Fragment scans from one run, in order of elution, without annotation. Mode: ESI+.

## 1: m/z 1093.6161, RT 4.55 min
199.108|9.23
227.103|19.02
228.107|4.42
228.137|3.85
229.117|7.02
247.128|4.91
263.134|3.26
326.170|3.90
326.205|3.56
342.181|6.27
344.180|100.00
345.184|18.74
360.191|4.17
454.227|8.06
455.265|9.01
472.239|7.65
472.287|3.70
486.270|3.72
583.321|26.46
584.325|5.83
638.351|5.01
865.475|4.42
926.494|30.40
927.500|12.96
928.501|4.86
1025.560|4.85
1032.605|7.80
1033.606|4.14

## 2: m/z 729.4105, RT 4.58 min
116.073|16.27
120.081|27.56
183.113|14.44
183.147|15.58
195.112|17.47
199.107|38.65
200.139|66.16
201.126|17.79
217.135|31.40
227.102|42.50
228.133|18.09
229.118|27.49
229.153|45.39
230.118|13.94
244.128|22.07
245.127|25.54
263.138|13.62
308.198|17.91
342.181|27.05
344.179|100.00
345.182|23.83
358.208|19.92
455.260|24.72
473.291|14.56
583.322|50.73
584.326|21.94
638.345|27.49
682.385|14.50

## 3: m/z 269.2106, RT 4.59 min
91.054|5.73
94.075|6.15
95.085|10.28
99.000|4.97
102.058|5.45
105.069|5.25
110.071|9.16
120.079|7.06
121.105|8.18
129.104|4.97
131.092|4.97
140.046|10.07
141.964|5.94
147.092|5.32
152.054|4.97
156.071|8.18
167.060|100.00
168.061|11.82
176.118|6.51
182.123|5.04
184.130|5.73
185.070|96.00
185.102|5.73
186.072|17.63
195.056|8.60
213.066|10.28
217.107|4.97
224.083|15.73

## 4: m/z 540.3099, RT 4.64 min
110.069|42.38
116.071|75.15
120.081|71.83
132.101|63.43
136.076|77.69
155.082|41.11
169.133|67.53
183.149|64.70
187.104|89.36
197.129|44.68
211.143|47.46
213.086|100.00
217.134|73.58
229.155|95.95
245.130|48.73
252.146|36.30
261.132|42.65
266.127|70.56
279.172|44.68
310.139|70.56
312.188|39.33
337.225|49.49
367.161|37.30
381.212|38.33
395.263|36.79
473.276|44.17
475.213|42.90
508.278|38.57

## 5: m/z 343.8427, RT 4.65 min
83.061|9.60
84.082|12.03
102.057|14.26
110.071|100.00
111.075|13.20
116.090|9.31
120.079|11.54
129.099|16.20
147.087|10.77
167.057|10.09
167.078|13.48
175.097|12.32
176.119|9.31
177.100|11.06
186.127|13.48
188.140|13.57
205.091|10.19
215.059|11.16
222.126|9.80
226.157|10.96
244.163|27.34
250.119|18.14
266.163|15.04
267.150|14.36
296.159|10.19
300.178|11.25
310.138|12.03
341.184|13.00

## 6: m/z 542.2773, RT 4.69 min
116.070|83.64
120.053|21.72
120.082|35.25
127.086|20.89
136.075|83.06
138.127|37.55
155.081|47.17
167.079|41.87
183.150|100.00
184.151|20.79
187.108|43.85
213.086|78.61
217.133|72.61
229.153|77.44
240.171|22.64
245.127|59.67
246.129|29.47
252.135|44.36
261.127|25.76
266.128|61.52
284.159|53.37
312.153|56.25
337.222|51.27
365.215|59.03
367.162|30.71
408.195|23.47
447.220|31.23
475.215|41.06

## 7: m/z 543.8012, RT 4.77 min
116.070|50.93
120.081|21.40
157.102|10.11
178.101|10.26
183.147|22.78
211.143|17.32
212.141|11.13
213.087|18.85
216.122|9.90
217.132|10.33
229.153|100.00
233.138|50.44
244.126|10.85
245.126|12.66
246.128|13.39
252.075|14.92
255.114|12.51
261.133|39.16
268.105|19.36
278.090|19.07
283.103|12.01
284.158|10.26
337.163|10.99
353.230|32.03
358.186|14.12
365.163|12.73
392.177|10.33
471.269|11.79

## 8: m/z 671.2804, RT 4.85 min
120.080|17.51
175.115|16.29
183.150|17.51
211.143|22.88
212.105|15.78
213.089|22.88
213.119|22.71
229.118|30.86
229.153|100.00
230.117|22.36
233.128|16.12
233.192|31.03
244.167|20.80
252.076|75.22
253.081|26.01
278.093|69.01
279.094|19.94
296.102|78.87
326.204|20.80
342.144|18.55
342.169|15.95
360.189|20.28
398.175|15.78
425.124|29.83
473.273|16.12
570.205|16.29
598.239|42.81
661.303|19.41

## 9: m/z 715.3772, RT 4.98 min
120.081|13.78
166.087|8.95
187.141|8.47
195.109|8.39
197.163|14.17
225.163|10.77
226.156|7.84
227.107|8.07
229.135|28.10
231.147|8.47
244.128|11.40
263.138|80.86
264.140|16.15
279.169|11.56
300.201|8.07
310.190|33.18
328.201|15.99
337.221|9.42
338.188|11.80
356.196|10.69
360.190|100.00
361.195|28.20
377.137|8.23
393.193|8.15
395.104|12.51
409.178|8.79
568.314|8.23
715.386|13.06

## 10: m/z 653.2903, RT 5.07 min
84.042|10.35
110.067|12.76
116.071|10.43
125.115|7.54
213.067|8.03
217.118|43.75
229.118|9.79
229.151|15.56
230.111|7.62
241.136|7.14
245.128|9.95
266.134|11.88
268.889|7.95
281.130|7.95
284.107|7.31
296.103|49.19
297.106|8.99
298.155|21.03
299.145|11.47
321.140|11.24
324.096|100.00
325.102|11.55
327.159|7.87
386.701|8.91
419.168|7.78
437.176|7.14
513.296|7.39
622.028|11.96

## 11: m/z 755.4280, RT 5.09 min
110.068|9.27
120.082|14.73
182.081|15.37
187.143|36.45
215.138|100.00
219.147|25.76
227.174|11.02
229.152|19.97
233.165|13.16
247.144|19.25
261.159|18.86
264.109|11.41
281.149|14.50
292.105|17.20
296.195|12.20
326.211|11.41
328.221|59.52
360.199|9.51
362.207|10.06
461.272|13.16
475.290|14.58
476.295|9.99
528.355|9.75
546.359|26.95
556.351|9.99
574.354|16.56
575.357|15.84
755.432|30.27

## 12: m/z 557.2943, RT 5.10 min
83.088|10.79
98.059|8.32
104.055|7.82
110.074|9.31
116.070|12.57
120.078|9.70
131.090|8.02
166.084|10.79
167.118|11.58
170.116|16.93
181.084|9.21
184.114|8.22
195.113|17.72
198.123|12.18
209.131|11.09
213.121|8.02
226.153|12.87
229.152|9.90
263.137|100.00
264.142|19.31
280.148|14.86
284.179|8.42
295.110|12.87
295.165|34.86
296.165|12.28
360.191|88.04
361.194|34.86
381.229|8.12

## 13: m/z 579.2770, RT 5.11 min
110.074|8.84
183.124|6.16
188.068|12.88
201.127|7.06
217.091|6.99
217.113|6.16
217.146|5.96
228.111|5.21
229.153|9.80
235.106|11.78
241.099|5.34
244.130|10.00
254.158|5.21
263.134|5.21
280.144|8.36
284.053|5.21
317.110|6.78
325.195|5.27
335.156|16.85
360.198|6.65
368.720|5.21
382.173|21.98
394.175|7.67
414.202|6.03
432.210|67.87
433.211|10.41
486.325|5.14
579.276|100.00

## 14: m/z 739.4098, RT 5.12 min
116.072|27.71
129.100|13.55
130.045|12.56
169.139|12.19
183.150|22.41
184.154|15.15
195.078|10.35
211.145|20.32
215.103|11.21
215.135|18.85
228.172|9.85
229.154|100.00
230.114|11.08
230.157|22.66
245.131|20.94
263.135|10.84
273.133|42.85
281.119|12.19
301.129|83.64
302.129|13.31
360.189|13.55
398.177|22.17
440.274|14.16
516.255|12.93
531.244|12.56
622.030|14.04
623.013|12.32
701.056|10.35

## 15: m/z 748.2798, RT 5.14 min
97.101|8.98
102.060|4.61
103.055|8.92
119.075|5.28
145.057|5.77
155.012|19.31
183.112|6.26
211.038|5.77
229.045|19.62
229.152|17.91
234.974|12.70
244.160|6.01
266.135|4.92
291.002|12.76
294.104|4.61
299.258|100.00
300.263|16.27
301.260|6.13
316.118|4.68
370.214|5.47
379.224|9.35
383.052|4.80
422.268|6.43
435.252|14.21
436.251|5.58
453.251|5.52
471.730|5.65
477.728|4.98

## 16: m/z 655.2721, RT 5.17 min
82.065|4.74
95.069|4.63
101.073|4.46
129.070|3.98
165.057|4.57
211.141|5.28
226.118|6.05
229.154|9.37
234.141|4.96
235.119|8.83
237.125|4.36
254.094|4.57
255.149|5.39
283.148|10.08
302.176|5.12
326.220|6.59
329.157|4.63
332.122|4.52
354.168|4.46
360.189|5.07
379.682|4.25
461.703|4.25
525.133|5.23
544.627|4.46
548.149|4.85
596.269|4.03
638.272|4.90
655.274|100.00

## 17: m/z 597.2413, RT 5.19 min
98.984|8.91
105.035|4.04
116.069|6.32
129.100|4.30
155.010|27.64
173.019|6.62
209.093|3.93
211.041|4.30
215.141|5.85
215.200|5.44
229.049|10.82
229.154|9.27
231.062|3.93
234.975|7.97
245.117|7.76
247.054|3.99
264.121|5.85
271.226|100.00
271.292|4.40
272.230|16.72
273.234|4.04
291.002|9.42
337.067|4.09
357.144|4.97
379.205|4.40
385.178|5.49
407.233|4.81
576.794|4.71

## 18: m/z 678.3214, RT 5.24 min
116.070|9.88
169.130|3.45
183.148|100.00
184.150|9.69
211.143|58.59
212.147|6.30
229.153|12.30
240.038|18.57
257.067|5.04
257.142|3.30
258.051|35.40
259.055|6.62
269.066|5.75
278.150|3.36
325.128|84.38
326.131|19.67
326.206|24.41
327.128|3.59
327.204|7.30
329.150|4.94
337.100|3.33
342.191|3.55
353.122|59.52
354.128|22.22
450.175|20.25
451.178|6.23
531.263|4.23
563.260|5.17

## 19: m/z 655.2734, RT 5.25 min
86.095|3.17
102.056|3.48
110.071|3.40
130.054|3.25
134.042|2.67
155.080|3.02
171.120|2.75
183.152|3.52
195.113|2.67
201.092|3.52
211.144|2.71
229.151|2.83
230.116|3.86
244.123|4.51
263.138|3.90
297.156|3.17
321.229|3.02
358.704|2.87
360.189|7.53
361.189|3.17
362.211|2.75
483.169|2.67
517.181|4.32
530.753|2.71
553.724|2.79
597.263|4.01
653.324|3.09
655.272|100.00

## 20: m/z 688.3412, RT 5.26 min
116.070|11.73
141.108|4.87
183.148|40.06
184.150|8.17
186.123|6.34
211.143|45.83
212.145|4.50
213.087|5.87
229.125|5.08
229.152|11.42
230.112|4.35
233.117|4.24
268.071|8.64
269.074|5.87
326.205|14.25
327.210|8.38
335.148|100.00
336.151|25.56
337.153|5.50
348.204|6.08
360.187|4.40
363.143|46.63
364.144|19.70
377.160|4.82
404.691|4.40
460.193|13.78
462.251|4.30
572.202|5.50

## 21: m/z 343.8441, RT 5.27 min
84.080|26.12
93.046|16.66
110.071|100.00
120.079|28.71
129.105|22.96
151.987|15.37
163.078|15.55
167.121|21.67
174.133|15.19
183.107|16.86
184.107|18.15
194.071|16.86
209.131|16.66
221.143|19.08
222.063|20.74
223.068|15.37
240.077|64.06
240.132|22.03
240.229|73.54
241.079|28.71
244.165|28.88
250.066|29.08
266.155|26.66
268.068|52.05
269.073|18.52
335.148|76.86
336.153|36.67
341.183|20.56

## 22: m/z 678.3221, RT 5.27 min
110.071|8.48
116.070|14.16
120.086|5.54
129.103|7.32
183.149|66.75
185.126|7.87
195.115|5.61
211.144|44.04
212.149|11.49
213.086|7.53
229.154|9.17
230.152|6.50
240.039|15.19
241.043|5.68
244.128|5.95
258.050|24.83
325.129|100.00
326.130|20.94
326.205|19.84
327.143|5.88
327.202|8.00
353.123|66.26
354.127|13.00
355.128|6.02
355.257|6.02
420.187|5.61
434.233|5.75
450.172|16.69

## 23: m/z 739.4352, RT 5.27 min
86.097|11.08
120.082|11.61
187.144|66.65
188.147|10.83
215.138|100.00
219.150|29.42
233.163|22.40
247.144|35.96
248.143|11.86
261.156|52.54
265.152|25.66
328.221|74.02
329.225|13.07
330.179|8.88
348.189|9.71
360.227|11.91
382.270|12.54
427.295|10.35
428.292|8.69
433.277|9.12
443.267|8.69
447.295|11.03
475.286|28.00
528.352|8.78
546.363|11.91
556.346|16.93
574.360|20.06
739.438|19.57

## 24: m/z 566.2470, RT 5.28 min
77.038|3.96
84.079|5.03
85.104|3.96
98.983|4.67
120.077|4.17
123.115|5.38
155.009|13.46
165.108|3.76
173.022|6.55
227.103|4.62
230.115|4.17
234.979|17.42
271.226|100.00
272.228|12.65
281.119|3.91
291.004|14.06
307.078|3.76
309.013|14.53
310.013|5.08
319.181|3.71
353.158|3.86
354.212|5.54
369.201|4.06
383.756|3.91
405.191|3.91
443.226|3.76
513.175|3.96
518.280|4.72

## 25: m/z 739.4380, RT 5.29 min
86.096|18.15
120.080|20.92
187.144|69.19
201.126|7.31
215.139|100.00
216.141|15.80
219.149|31.32
227.174|8.44
233.164|27.25
247.143|32.28
248.147|16.93
261.160|41.31
265.154|17.07
283.200|7.49
296.193|12.26
310.216|8.03
328.222|57.81
329.222|11.08
330.181|9.17
348.188|9.58
443.264|7.76
447.292|10.94
461.273|12.07
475.292|19.75
476.290|7.76
546.369|11.08
574.357|20.70
739.431|25.68

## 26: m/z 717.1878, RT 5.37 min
187.101|3.45
263.133|7.46
310.189|5.07
338.183|3.24
360.188|14.70
361.192|3.94
585.142|6.57
586.153|4.71
587.141|5.56
587.153|3.85
589.150|3.97
598.157|5.35
626.147|4.00
644.158|70.90
645.160|29.10
646.159|36.99
646.279|3.55
647.153|16.97
648.151|9.08
657.167|30.08
658.171|4.49
659.166|11.65
660.166|7.67
661.163|6.82
699.168|4.28
702.161|8.47
704.163|4.80
717.186|100.00

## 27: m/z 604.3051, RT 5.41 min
80.978|4.92
86.097|4.33
97.030|5.89
98.061|6.79
98.987|5.67
126.053|7.65
129.100|4.17
144.068|4.92
155.010|12.41
162.076|51.37
163.079|5.56
173.022|12.79
183.149|6.05
215.141|5.51
229.153|5.89
230.119|4.71
233.129|4.23
247.059|10.43
271.225|100.00
272.228|30.76
274.969|21.19
285.244|12.20
286.247|4.76
289.060|4.44
314.171|5.14
316.187|4.33
351.191|4.55
604.311|7.12

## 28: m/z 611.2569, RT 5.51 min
98.984|6.06
109.103|2.58
111.116|2.87
137.130|2.59
155.010|20.02
173.021|3.15
211.035|3.76
229.048|4.92
234.976|6.73
247.056|2.80
285.242|100.00
286.245|21.50
287.249|2.93
309.013|3.63
421.240|2.29

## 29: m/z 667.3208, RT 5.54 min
213.067|2.16
264.113|90.14
265.115|17.37
292.107|100.00
293.110|17.60
294.113|2.12
622.027|2.79

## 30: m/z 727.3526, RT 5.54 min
84.082|3.64
116.070|7.89
133.062|3.72
183.149|53.96
184.151|5.76
211.143|40.92
212.146|10.73
229.154|9.25
230.111|4.82
263.139|4.70
271.222|3.83
272.226|4.51
279.093|4.36
280.084|3.30
289.080|10.28
307.081|8.07
308.086|3.68
326.205|26.12
327.211|6.79
374.160|100.00
375.163|13.20
376.162|3.68
402.154|33.37
403.159|17.41
412.249|3.38
499.202|11.41
580.268|4.21
612.290|4.51

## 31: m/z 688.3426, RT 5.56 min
116.071|12.32
183.149|66.55
184.151|11.66
185.153|2.03
211.143|63.62
211.180|2.25
212.147|8.01
229.155|9.84
250.059|13.57
251.060|2.02
267.089|2.64
268.070|29.17
269.075|4.84
279.089|3.71
326.205|21.59
327.211|3.28
335.149|100.00
336.152|22.68
337.152|4.13
363.144|58.15
363.195|3.39
364.148|13.07
460.194|17.37
461.195|2.04
573.280|3.23

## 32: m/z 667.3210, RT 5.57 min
120.083|3.35
123.119|3.10
167.060|2.20
185.069|2.70
198.972|5.07
213.068|4.85
216.980|2.12
263.137|2.20
264.113|100.00
265.115|14.73
266.114|2.10
278.940|5.04
280.137|2.12
292.107|92.33
293.109|16.98
294.114|2.90
299.256|11.29
308.942|2.32
349.102|2.45
352.981|3.12
360.188|3.55
364.970|2.62
370.992|8.42
395.154|2.50
453.180|2.67
515.244|2.27
622.031|9.22
665.448|2.37

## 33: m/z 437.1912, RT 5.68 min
101.074|13.79
110.075|14.79
123.122|12.81
129.114|17.00
130.050|15.20
139.033|13.40
140.066|14.40
146.076|13.20
153.065|12.40
156.080|13.00
182.091|14.60
209.107|14.00
211.049|12.60
211.112|12.40
216.148|13.60
230.146|14.40
234.165|13.20
235.119|15.00
244.124|13.00
250.057|12.60
272.941|12.40
283.109|13.20
290.945|19.60
297.243|15.41
299.255|20.40
308.943|12.81
413.156|12.60
437.190|100.00

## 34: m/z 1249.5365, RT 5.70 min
155.010|4.70
229.046|6.35
247.056|10.06
291.001|2.69
299.257|100.00
300.260|21.88
301.264|2.09
309.013|3.30
401.060|2.32
435.250|4.64
607.262|7.73
608.268|2.49
625.271|9.21

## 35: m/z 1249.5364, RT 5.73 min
155.010|6.38
229.046|6.77
247.057|7.95
291.004|2.12
299.258|100.00
300.260|21.33
301.263|3.00
309.012|5.44
401.059|4.30
435.249|3.70
453.257|2.25
607.263|9.06
608.261|2.43
625.273|10.19
626.277|2.58

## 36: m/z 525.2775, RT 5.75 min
101.110|6.63
110.070|12.03
114.077|7.85
120.066|6.52
135.089|6.52
146.984|15.60
175.021|7.75
195.000|6.93
199.091|11.01
208.114|8.05
215.067|6.52
254.205|7.44
271.122|6.73
279.061|32.52
288.165|6.93
301.178|7.14
309.242|23.03
322.185|6.73
353.263|7.24
369.667|6.63
371.276|100.00
372.281|21.61
433.229|11.42
451.241|21.30
452.243|9.69
463.746|7.03
507.260|9.07
525.279|61.38

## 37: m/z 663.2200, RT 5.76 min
111.059|14.37
123.119|14.73
185.097|14.37
215.132|13.44
222.106|12.89
242.119|13.26
245.178|14.00
258.194|13.26
270.925|17.31
290.933|43.82
299.257|18.24
308.943|70.56
331.126|14.37
346.961|30.40
364.971|71.83
427.249|12.71
459.079|15.65
460.810|13.44
515.162|34.45
516.144|13.26
555.784|13.81
571.061|14.55
571.171|100.00
572.179|36.47
573.176|13.26
589.189|18.24
622.026|27.25
636.230|12.89

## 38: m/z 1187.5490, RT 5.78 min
142.026|2.71
155.010|2.66
198.051|2.50
216.063|7.68
234.977|3.06
268.260|2.88
278.016|8.81
291.001|3.09
296.030|2.54
299.258|60.94
300.261|15.48
309.011|2.83
327.023|5.81
409.175|3.03
410.178|2.72
515.214|11.19
516.214|4.13
533.224|3.43
534.230|3.40
576.269|9.31
577.272|4.08
594.278|100.00
595.281|27.00
596.280|6.12

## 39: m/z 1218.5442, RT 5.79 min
155.010|5.18
173.017|2.83
198.053|3.83
216.061|9.01
218.069|2.72
234.975|2.99
268.262|2.22
278.017|7.19
291.002|2.96
296.028|2.62
299.257|71.83
300.000|3.01
300.259|18.58
301.261|6.74
309.013|9.12
327.018|3.99
379.219|3.38
515.214|16.88
516.221|5.44
533.224|8.83
551.235|4.36
558.252|2.22
576.269|9.20
594.277|100.00
595.281|27.49
596.284|11.31
616.252|3.91
647.260|2.85

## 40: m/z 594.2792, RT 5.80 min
98.984|2.09
155.010|9.90
173.021|4.36
234.976|10.28
291.002|8.24
299.258|100.00
300.260|19.90
309.012|6.03
327.022|3.30

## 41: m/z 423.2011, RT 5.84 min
95.085|2.40
109.099|3.16
123.117|4.19
137.131|2.20
155.009|3.95
167.061|3.73
173.022|2.34
185.070|9.16
195.052|5.03
196.058|3.28
211.203|3.54
212.078|2.30
213.066|14.31
229.213|2.46
254.248|18.32
262.135|3.40
280.144|52.98
281.146|7.43
285.242|100.00
285.296|2.77
286.245|3.17
308.137|4.23

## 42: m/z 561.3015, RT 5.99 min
95.085|3.54
98.984|5.14
123.118|5.64
147.064|2.51
151.146|2.54
155.011|13.55
156.014|2.58
173.021|5.32
299.257|100.00
300.261|18.52
301.264|2.77
379.224|3.06
435.179|2.28
492.204|2.07

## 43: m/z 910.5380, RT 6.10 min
142.029|2.93
173.022|2.33
195.001|5.24
198.051|2.38
216.063|5.75
268.262|5.32
269.267|2.51
299.257|100.00
300.260|25.54
301.261|2.21
379.223|10.21
380.225|2.42
422.264|29.88
423.266|7.31
424.279|2.11
437.192|2.55
440.275|79.44
441.278|19.71
442.281|4.43

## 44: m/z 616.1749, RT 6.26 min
84.082|4.26
130.047|4.08
147.116|6.86
148.135|3.78
199.070|4.61
203.107|3.96
205.961|4.73
268.929|3.85
289.080|4.08
299.258|11.12
300.113|3.96
340.660|3.90
407.708|4.79
414.774|4.02
455.191|3.96
476.025|4.55
502.911|4.08
515.238|8.58
516.231|4.50
540.001|4.32
555.167|4.26
556.173|4.32
557.159|41.99
558.164|13.78
567.135|4.08
572.621|4.55
614.182|14.01
616.173|100.00

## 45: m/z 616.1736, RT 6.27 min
120.080|2.73
134.065|2.85
147.114|2.90
152.066|2.73
202.074|3.15
204.088|2.81
210.080|2.94
240.137|3.54
296.190|2.90
350.191|3.07
355.246|2.77
362.222|3.32
421.166|2.81
421.709|2.98
430.176|2.85
435.726|3.15
441.205|2.94
443.177|3.37
498.136|4.86
499.162|3.32
530.236|2.85
555.164|4.13
557.163|24.84
558.164|13.64
559.168|5.24
577.339|3.03
614.172|7.42
616.174|100.00

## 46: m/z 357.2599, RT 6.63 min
91.060|7.34
97.996|7.45
99.042|7.45
106.074|6.88
116.075|8.37
121.101|7.80
123.115|7.80
126.053|8.48
129.065|6.77
131.084|7.68
132.079|6.99
159.067|8.26
165.166|7.91
166.071|7.11
172.960|7.91
228.138|13.54
237.137|6.88
240.091|6.88
242.103|6.99
248.122|7.11
263.995|6.88
291.182|12.84
309.189|10.78
332.231|8.14
334.070|6.88
355.190|14.45
355.278|7.45
357.259|100.00

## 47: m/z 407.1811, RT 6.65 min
93.072|8.61
107.086|6.78
112.054|6.99
129.104|11.73
130.051|7.32
132.079|12.05
134.019|7.54
136.077|6.57
142.932|6.57
153.974|6.67
178.090|6.35
211.165|6.57
215.109|6.99
217.131|7.43
243.172|6.57
255.125|6.46
256.059|7.21
266.027|6.78
271.092|6.89
273.106|9.26
275.126|6.99
293.150|6.57
297.155|7.86
308.142|6.46
328.113|6.67
360.288|18.95
405.175|6.67
407.181|100.00

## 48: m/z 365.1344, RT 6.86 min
109.103|18.04
122.035|12.62
122.070|12.02
125.075|14.03
130.054|12.83
142.083|11.43
145.110|11.02
150.019|12.02
157.132|12.23
163.014|13.02
180.945|13.23
190.128|13.02
209.088|13.02
215.138|11.62
230.107|15.64
231.170|12.02
236.886|11.22
237.989|13.02
243.113|14.43
271.905|15.43
285.110|12.83
289.101|11.62
291.102|11.02
293.150|11.02
305.092|11.62
323.904|12.23
325.216|26.86
365.134|100.00

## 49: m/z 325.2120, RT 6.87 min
54.039|8.15
83.106|7.18
100.109|7.06
112.050|9.61
145.067|6.45
147.993|6.32
149.100|8.15
155.093|8.88
159.079|6.81
159.114|18.25
190.000|8.88
195.116|6.20
203.022|9.49
211.154|7.18
226.076|6.57
235.115|6.81
237.111|6.93
246.166|6.69
251.108|7.06
253.122|7.67
254.094|7.06
267.144|6.32
275.149|12.16
278.198|10.34
285.180|8.64
286.037|8.51
323.202|17.27
325.212|100.00

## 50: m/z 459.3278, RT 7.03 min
93.072|4.00
108.055|4.62
128.080|4.41
133.089|4.69
134.072|4.97
136.086|4.07
141.101|4.35
163.116|4.28
165.089|3.66
166.082|3.86
166.125|4.97
177.017|4.62
203.103|4.28
233.196|4.28
236.205|3.72
239.823|4.00
249.186|3.72
272.925|6.35
293.208|4.90
329.277|3.72
341.335|5.24
343.219|4.55
345.217|4.00
347.200|4.07
348.130|4.41
408.707|4.07
457.372|4.00
459.326|100.00

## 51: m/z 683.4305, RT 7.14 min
125.133|3.38
155.081|3.60
184.106|3.26
196.025|3.60
221.144|3.26
225.117|3.32
248.210|4.35
251.146|4.12
269.090|3.60
285.012|3.55
288.111|3.20
301.136|4.17
308.913|4.40
315.124|3.55
322.267|3.55
337.005|3.43
349.938|3.43
376.100|3.78
377.219|3.60
385.175|7.09
407.286|3.89
428.224|6.81
441.133|4.00
514.874|3.32
549.173|3.26
623.594|4.75
681.412|6.58
683.432|100.00

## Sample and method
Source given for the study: environmental samples
Mass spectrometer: maXis
Preparation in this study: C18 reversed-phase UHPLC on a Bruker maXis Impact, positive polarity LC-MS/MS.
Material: bacterial isolate
Setting: cave
Study: Cave Bacteria Metabolic Profiling
